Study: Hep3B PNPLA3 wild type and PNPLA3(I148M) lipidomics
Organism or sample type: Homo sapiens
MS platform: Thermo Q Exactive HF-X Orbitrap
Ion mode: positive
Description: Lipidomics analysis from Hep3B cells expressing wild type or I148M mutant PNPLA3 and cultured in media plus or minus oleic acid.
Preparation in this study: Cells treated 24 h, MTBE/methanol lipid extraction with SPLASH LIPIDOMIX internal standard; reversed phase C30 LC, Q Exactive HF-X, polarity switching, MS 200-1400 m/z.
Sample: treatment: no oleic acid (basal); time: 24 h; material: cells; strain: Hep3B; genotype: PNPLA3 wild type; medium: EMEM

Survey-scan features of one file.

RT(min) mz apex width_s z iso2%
21.54 1685.5105 2.7e6 7 - -
21.54 1899.7267 9.8e5 5 1 -
21.54 999.9080 8.5e5 6 - -
21.54 239.7156 6.1e5 4 - -
21.56 659.5967 6.7e6 6 1 24
21.56 1686.5137 4.8e6 6 1 21
21.56 974.9097 4.0e6 5 1 20
21.56 1498.3157 3.7e6 5 1 -
21.56 1873.7101 3.1e6 5 1 100
21.56 1497.3131 2.3e6 4 - -
21.56 688.6328 8.6e5 7 - -
21.56 233.2183 8.4e5 4 - -
21.56 637.6234 7.8e5 25 - -
21.57 953.7929 6.3e6 6 1 31
21.57 631.5655 3.3e6 5 1 -
21.57 925.5763 1.6e6 5 - -
21.57 233.4625 8.4e5 5 - -
21.57 549.4875 8.2e5 4 - -
21.57 420.3325 5.7e5 17 - -
21.58 941.2542 2.3e6 5 - -
21.58 924.5868 2.3e6 7 - -
21.58 1853.6549 1.5e6 4 - -
21.58 1060.9276 1.4e6 5 - -
21.58 942.2701 1.4e6 5 - -
21.58 438.3789 1.2e6 226 - -
21.58 233.2115 1.1e6 5 - -
21.58 702.5360 1.0e6 41 - -
21.58 452.3944 9.9e5 37 - -
21.58 1633.4791 9.9e5 4 1 72
21.58 679.6340 8.1e5 26 - -
21.58 246.1011 7.2e5 24 - -
21.60 214.4188 2.1e6 17 - -
21.60 603.5347 1.6e6 6 - -
21.60 707.6062 1.2e6 10 - -
21.60 394.3524 1.0e6 28 - -
21.61 956.8636 5.6e6 4 1 -
21.61 898.9127 3.6e6 6 - -
21.61 914.8894 3.5e6 6 1 -
21.61 899.9042 2.2e6 5 - -
21.61 700.6069 1.7e6 27 - -
21.61 1826.6390 1.4e6 4 1 -
21.61 760.5831 1.2e6 24 - -
21.61 686.6571 8.9e5 12 - -
21.63 948.8926 5.8e6 6 1 18
21.63 1800.6166 2.4e6 4 1 76
21.63 1018.9750 1.5e6 4 - -
21.63 226.7076 1.4e6 6 - -
21.63 906.3543 1.4e6 4 1 -
21.63 226.7144 1.2e6 4 - -
21.63 672.5263 9.3e5 16 - -
21.63 512.4158 8.7e5 21 - -
21.63 226.9650 8.5e5 4 - -
21.64 577.5187 5.8e6 6 1 -
21.64 702.6506 2.3e6 213 - -
21.64 1027.9121 1.0e6 49 1 -
21.64 663.6395 8.8e5 20 - -
21.64 732.5500 8.8e5 26 - -
21.64 204.0978 8.1e5 14 - -
21.66 717.6136 9.6e5 10 - -
21.66 218.2113 7.1e5 23 - -
21.67 901.7627 6.2e6 4 1 -
21.67 1010.9105 6.2e6 5 1 -
21.67 922.8734 4.7e6 5 1 -
21.67 873.2350 1.7e6 4 - -
21.67 888.5305 1.6e6 4 1 -
21.67 874.2255 1.1e6 4 - -
21.69 1338.2746 4.4e6 4 1 -
21.69 551.5032 4.0e6 5 1 -
21.70 759.6726 2.6e6 227 - -
21.70 758.6809 2.5e6 7 - -
21.72 1316.2953 5.9e6 4 1 30
21.72 1300.2621 3.0e6 5 1 -
21.72 1353.2986 2.2e6 8 1 -
21.72 680.6341 2.2e6 6 - -
21.72 220.5434 1.2e6 4 - -
21.72 1025.9898 1.0e6 4 - -
21.72 372.4471 8.4e5 10 - -
21.73 1309.2517 6.8e6 4 1 57
21.73 674.6712 5.9e6 5 - -
21.73 371.4348 4.5e6 6 - -
21.73 367.2855 4.1e6 6 - -
21.73 1982.9199 2.9e6 4 - -
21.73 214.4154 2.8e6 9 - -
21.73 1331.2302 2.5e6 7 1 -
21.73 205.1951 2.0e6 5 - -
21.73 658.6519 1.6e6 5 - -
21.73 255.2105 1.6e6 6 - -
21.73 386.3778 1.5e6 6 - -
21.73 207.2106 1.4e6 6 - -
21.73 368.2801 1.3e6 6 - -
21.73 739.7035 1.2e6 17 - -
21.73 1950.8648 1.2e6 5 - -
21.73 556.4419 1.0e6 37 - -
21.73 249.2575 1.0e6 5 - -
21.75 273.2575 6.2e6 5 - -
21.75 247.2419 6.0e6 7 1 -
21.75 229.1951 5.9e6 6 1 -
21.75 233.2263 5.4e6 7 1 -
21.75 201.1638 5.0e6 5 1 -
21.75 219.2107 4.5e6 7 1 -
21.75 217.1951 3.7e6 6 1 -
21.75 261.2575 3.6e6 7 - -
21.75 651.6068 3.1e6 4 1 -
21.75 299.2731 2.1e6 5 - -
21.75 285.2575 2.0e6 6 - -
21.75 221.2263 1.8e6 6 - -
21.75 219.7605 1.7e6 4 - -
21.75 219.8722 1.4e6 4 - -
21.75 302.7924 1.1e6 12 - -
21.75 219.6491 1.1e6 4 - -
21.75 600.4680 1.1e6 39 - -
21.75 231.2107 1.1e6 5 - -
21.75 219.7664 8.7e5 4 - -
21.75 481.4431 6.5e5 9 - -
21.76 1302.2058 7.2e6 4 1 60
21.76 203.1795 5.8e6 5 1 -
21.76 313.2885 3.4e6 6 1 -
21.76 245.2262 3.0e6 5 - -
21.76 235.2419 1.9e6 5 - -
21.76 327.3044 1.8e6 6 - -
21.76 271.2419 1.5e6 4 - -
21.76 724.6602 1.4e6 4 - -
21.76 730.6600 1.3e6 82 - -
21.76 703.5405 7.3e5 14 - -
21.78 218.9778 1.7e6 4 - -
21.78 219.0894 1.4e6 4 - -
21.78 218.8664 1.2e6 4 - -
21.79 1324.1831 3.3e6 4 1 -
21.79 673.5880 3.0e6 7 1 -
21.79 1034.9107 1.7e6 8 1 -
21.79 688.5204 8.7e5 60 - -
21.79 951.8354 8.1e5 4 - -
21.81 1951.8725 2.0e6 5 - -
21.81 1333.2459 1.2e6 4 1 -
21.81 941.7927 5.8e5 4 - -
21.82 1300.2625 5.9e6 4 1 43
21.82 663.4536 4.2e6 30 - -
21.82 998.9106 2.7e6 5 1 -
21.82 1276.1917 2.7e6 4 1 -
21.82 925.8195 1.9e6 4 1 -
21.82 1062.9427 1.7e6 6 1 -
21.82 468.3898 8.8e5 7 - -
21.82 724.5148 7.1e5 13 - -
21.84 419.3155 3.5e6 123 - -
21.84 1926.8574 1.7e6 4 - -
21.84 681.4842 1.0e6 23 - -
21.85 1896.7401 4.7e6 5 1 -
21.85 301.2888 1.5e6 7 - -
21.85 760.6728 1.2e6 27 - -
21.85 1005.8581 8.8e5 33 1 -
21.85 210.6409 5.7e5 4 - -
21.87 1307.2340 7.4e6 7 1 50
21.87 210.3060 4.2e6 4 - -
21.87 1272.1554 3.9e6 6 1 56
21.87 1931.8215 3.4e6 5 1 106
21.87 210.4175 2.9e6 4 - -
21.87 210.1946 2.8e6 5 3 -
21.87 729.6592 2.8e6 195 - -
21.87 993.9364 2.2e6 5 1 -
21.87 210.3124 1.9e6 5 - -
21.87 210.2009 1.4e6 4 - -
21.87 737.6963 1.3e6 4 1 -
21.87 210.4239 1.3e6 4 - -
21.87 369.4021 9.5e5 4 - -
21.87 1291.2117 6.9e5 7 - -
21.87 367.3360 6.8e5 8 - -
21.87 625.5914 6.0e5 4 - -
21.87 647.5736 5.8e5 4 - -
21.88 864.8381 2.0e6 7 1 -
21.88 680.4802 1.7e6 53 - -
21.88 1996.8553 1.4e6 4 - -
21.88 684.6601 7.7e5 15 - -
21.88 672.5254 7.3e5 47 - -
21.88 698.6446 6.3e5 5 - -
21.88 659.5135 5.9e5 41 - -
21.88 665.4601 5.5e5 10 - -
21.90 751.6361 2.9e6 5 1 -
21.90 214.4162 1.4e6 9 - -
21.90 725.6089 9.0e5 38 - -
21.90 739.5726 7.3e5 22 - -
21.90 743.6407 6.3e5 19 - -
21.90 1377.2268 5.7e5 5 - -
21.90 1995.8513 5.3e5 8 - -
21.91 1008.8966 3.2e6 4 1 -
21.91 1036.9255 3.1e6 11 1 -
21.91 1281.2176 1.6e6 5 1 64
21.91 838.8217 1.1e6 4 - -
21.91 723.5109 1.0e6 28 - -
21.91 978.8990 6.1e5 4 - -
21.91 371.3153 5.7e5 9 - -
21.91 385.3740 5.3e5 5 - -
21.93 1010.9101 5.7e6 11 1 -
21.93 1007.8405 2.3e6 4 1 38
21.93 603.5344 1.2e6 9 1 -
21.93 352.2457 1.0e6 148 - -
21.93 628.4994 8.3e5 193 - -
21.93 1053.9300 6.1e5 15 - -
21.93 904.8287 5.7e5 65 - -
21.94 687.6297 7.4e6 7 1 -
21.94 1014.9306 4.6e6 11 1 -
21.94 1042.9361 3.4e6 5 1 28
21.94 1929.7736 1.7e6 4 1 -
21.94 969.6602 1.3e6 9 - -
21.94 952.2471 1.2e6 9 - -
21.94 953.2379 9.7e5 5 - -
21.94 850.7852 7.1e5 42 1 -
21.94 231.0933 6.7e5 38 - -
21.94 1025.9290 5.7e5 11 - -
21.95 981.8239 5.0e6 5 1 28
21.95 577.5188 4.1e6 5 1 -
21.95 1903.7586 3.7e6 4 1 100
21.95 313.3212 2.0e6 255 - -
21.95 1003.9452 2.0e6 5 - -
21.95 659.5991 9.0e5 7 - -
21.95 240.2192 8.9e5 6 - -
21.95 571.4609 8.1e5 16 - -
21.95 1626.5149 7.2e5 7 - -
21.95 637.6241 7.0e5 186 - -
21.95 240.2262 6.2e5 6 - -
21.95 681.5946 5.3e5 191 - -
21.97 1877.7437 2.2e6 5 1 98
21.97 1310.2532 2.0e6 4 - -
21.97 700.6069 1.3e6 194 - -
21.97 371.3682 1.1e6 5 - -
21.97 537.5353 7.3e5 16 1 -
21.97 240.4703 6.4e5 5 - -
21.97 286.2375 5.3e5 26 - -
21.98 1295.2343 3.8e6 5 1 59
21.98 551.5035 2.7e6 5 1 -
21.98 1335.2653 1.4e6 5 1 -
21.98 633.5814 1.3e6 7 1 -
21.98 926.5831 1.3e6 6 - -
21.98 639.5822 1.1e6 7 1 -
21.98 1960.8533 1.1e6 4 1 -
21.98 689.6408 8.9e5 13 - -
21.98 656.6338 8.6e5 7 - -
21.98 970.6784 8.2e5 9 - -
21.98 1278.2062 6.1e5 12 - -
21.98 716.6304 5.9e5 11 - -
21.98 442.3373 5.2e5 9 - -
22.00 1321.2506 5.6e6 4 1 55
22.00 1347.2656 2.3e6 4 1 57
22.00 1412.3003 1.8e6 4 1 -
22.00 658.5962 1.4e6 225 - -
22.00 1599.4951 9.3e5 5 1 88
22.00 644.4943 9.1e5 37 - -
22.00 1326.2056 7.7e5 4 - -
22.00 927.5685 7.5e5 4 - -
22.00 944.3102 7.2e5 5 - -
22.00 1573.4815 6.7e5 5 1 -
22.00 408.3683 6.1e5 14 - -
22.01 990.9058 5.8e6 8 1 -
22.01 1437.3114 2.0e6 4 1 47
22.01 666.6585 2.0e6 194 - -
22.01 1852.7308 1.6e6 8 1 42
22.01 935.7724 1.2e6 7 - -
22.01 1411.2978 1.2e6 5 - -
22.01 1689.5444 9.1e5 11 1 88
22.01 605.5500 8.1e5 9 1 -
22.01 259.2419 5.6e5 6 - -
22.03 985.8884 4.4e6 10 - -
22.03 955.8087 3.2e6 10 1 32
22.03 777.6516 1.8e6 5 1 -
22.03 876.8010 1.2e6 35 - -
22.03 713.6551 8.8e5 192 - -
22.03 1528.3624 8.1e5 4 - -
22.03 935.7945 8.0e5 5 - -
22.03 383.3305 7.6e5 7 - -
22.03 878.8142 5.5e5 62 - -
22.04 1715.5590 6.9e5 9 1 104
22.06 992.9159 1.8e6 8 - -
22.06 803.6682 1.4e6 5 1 -
22.06 717.6130 1.2e6 19 - -
22.06 743.6778 8.8e5 194 - -
22.06 716.5516 7.0e5 22 - -
22.06 761.6980 6.9e5 15 - -
22.06 939.8919 6.6e5 9 - -
22.06 575.5036 5.9e5 6 - -
22.06 615.4873 5.6e5 187 - -
22.07 635.5975 3.4e6 7 1 -
22.07 668.6168 2.2e6 186 - -
22.07 607.5660 2.1e6 5 1 -
22.07 579.5349 1.6e6 5 1 -
22.07 1825.7116 1.3e6 4 1 86
22.07 512.3009 7.2e5 189 - -
22.07 734.6812 6.2e5 5 - -
22.07 900.9063 5.4e5 4 - -
22.09 964.8915 4.2e6 5 1 25
22.09 929.7929 2.1e6 6 1 24
22.09 1039.9447 1.8e6 12 - -
22.09 290.2689 6.8e5 192 - -
22.10 549.4874 9.3e5 6 1 -
22.10 1283.2357 6.0e5 4 - -
22.10 890.8543 5.9e5 7 1 -
22.10 916.9285 5.6e5 4 - -
22.12 1295.2345 2.8e6 4 1 38
22.12 1006.8882 1.1e6 4 - -
22.12 1027.9426 8.8e5 8 1 -
22.12 656.6342 7.6e5 4 - -
22.12 1301.1933 7.5e5 4 - -
22.12 1024.9265 7.2e5 10 1 -
22.12 877.8044 6.6e5 147 - -
22.12 523.4721 6.3e5 4 - -
22.12 350.3263 5.6e5 127 - -
22.12 1935.8432 5.5e5 4 - -
22.12 1021.8584 5.3e5 4 - -
22.13 1030.9373 2.3e6 5 1 22
22.13 663.6371 1.2e6 10 - -
22.13 995.8406 1.0e6 5 1 25
22.13 1056.9518 6.9e5 4 1 -
22.15 979.8662 3.8e6 5 1 26
22.15 1361.2808 1.0e6 3 1 -
22.16 675.6276 9.1e5 8 1 -
22.17 953.8513 2.4e6 5 1 25
22.17 1004.9222 1.3e6 4 1 22
22.17 1026.9411 1.1e6 12 - -
22.17 760.6925 7.7e5 11 - -
22.17 565.5664 7.4e5 205 - -
22.17 969.8283 5.4e5 7 1 -
22.19 1090.9737 9.4e5 5 1 40
22.19 969.8952 6.2e5 13 1 -
22.20 902.8171 1.1e6 193 - -
22.22 918.8848 1.1e6 16 1 34
22.23 1064.9574 2.1e6 10 1 36
22.23 704.6302 1.4e6 188 - -
22.23 942.8851 7.6e5 5 1 -
22.25 1349.2822 3.6e6 5 1 55
22.25 1380.2492 3.2e6 5 1 67
22.25 1047.9834 2.7e6 5 1 36
22.25 1358.2715 1.4e6 5 1 59
22.25 752.6915 1.3e6 5 1 -
22.25 257.2265 1.1e6 5 - -
22.25 215.1796 1.0e6 5 - -
22.25 420.3187 1.0e6 44 - -
22.25 679.6358 9.4e5 27 1 -
22.25 203.1796 6.5e5 5 - -
22.25 219.2107 6.1e5 4 - -
22.25 371.3155 6.0e5 27 - -
22.25 233.2264 5.8e5 5 - -
22.25 1396.2262 5.6e5 5 1 -
22.25 371.4364 5.6e5 4 - -
22.25 273.2576 5.5e5 5 - -
22.25 1431.3262 5.4e5 5 - -
22.25 261.2576 5.4e5 4 - -
22.26 723.6790 2.0e6 6 1 -
22.26 247.2419 7.9e5 5 - -
22.28 892.8694 5.9e6 5 1 20
22.28 748.6968 5.5e6 5 1 16
22.28 1401.3128 2.5e6 5 1 67
22.28 722.6814 2.1e6 5 - -
22.28 619.6023 1.5e6 6 1 -
22.28 273.1848 1.1e6 27 - -
22.28 1694.5768 6.7e5 4 - -
22.30 1019.8966 4.2e6 5 1 24
22.30 1036.9278 1.6e6 5 1 -
22.30 1667.5583 6.7e5 4 1 78
22.30 927.8329 6.7e5 5 - -
22.30 1056.9853 5.3e5 4 1 -
22.31 1041.9582 3.3e6 6 1 23
22.31 1070.9694 2.1e6 5 1 43
22.31 1035.8731 1.3e6 5 1 -
22.32 1044.9529 5.6e6 4 1 28
22.32 1009.8558 3.0e6 4 1 31
22.32 1038.9411 3.0e6 7 1 -
22.32 866.8533 2.5e6 4 1 25
22.32 715.6610 1.6e6 6 1 -
22.32 1030.9730 1.5e6 4 1 -
22.32 593.5875 1.2e6 7 - -
22.32 1959.8191 1.1e6 4 1 89
22.32 605.5499 6.2e5 5 - -
22.34 1040.9560 2.4e6 13 - -
22.34 998.0811 7.4e5 5 - -
22.34 1006.8606 5.8e5 21 - -
22.35 282.2791 1.2e6 193 - -
22.35 979.9017 7.7e5 6 - -
22.35 999.0992 5.4e5 9 - -
22.35 1647.5007 5.4e5 6 - -
22.35 980.8879 5.3e5 7 - -
22.37 1427.3288 3.2e6 4 1 55
22.37 313.1433 1.4e6 200 - -
22.37 338.3415 1.3e6 227 - -
22.37 779.6684 8.9e5 5 - -
22.37 214.4137 7.9e5 10 - -
22.37 579.5345 6.1e5 4 - -
22.37 661.6127 5.8e5 6 1 -
22.38 1306.2387 4.4e6 5 1 58
22.38 1328.2192 3.6e6 5 1 42
22.38 746.6584 3.4e6 184 1 -
22.38 689.6442 2.7e6 11 1 -
22.38 243.2108 1.8e6 4 - -
22.38 257.2264 1.5e6 4 - -
22.38 1980.8384 1.5e6 5 1 -
22.38 287.2732 1.3e6 4 - -
22.38 1615.5258 1.3e6 7 1 82
22.38 259.2419 1.2e6 4 - -
22.38 1453.3447 1.2e6 5 1 47
22.38 1641.5445 1.1e6 6 1 74
22.38 551.5039 1.1e6 5 1 -
22.38 215.1795 9.7e5 5 - -
22.38 383.3671 9.6e5 11 - -
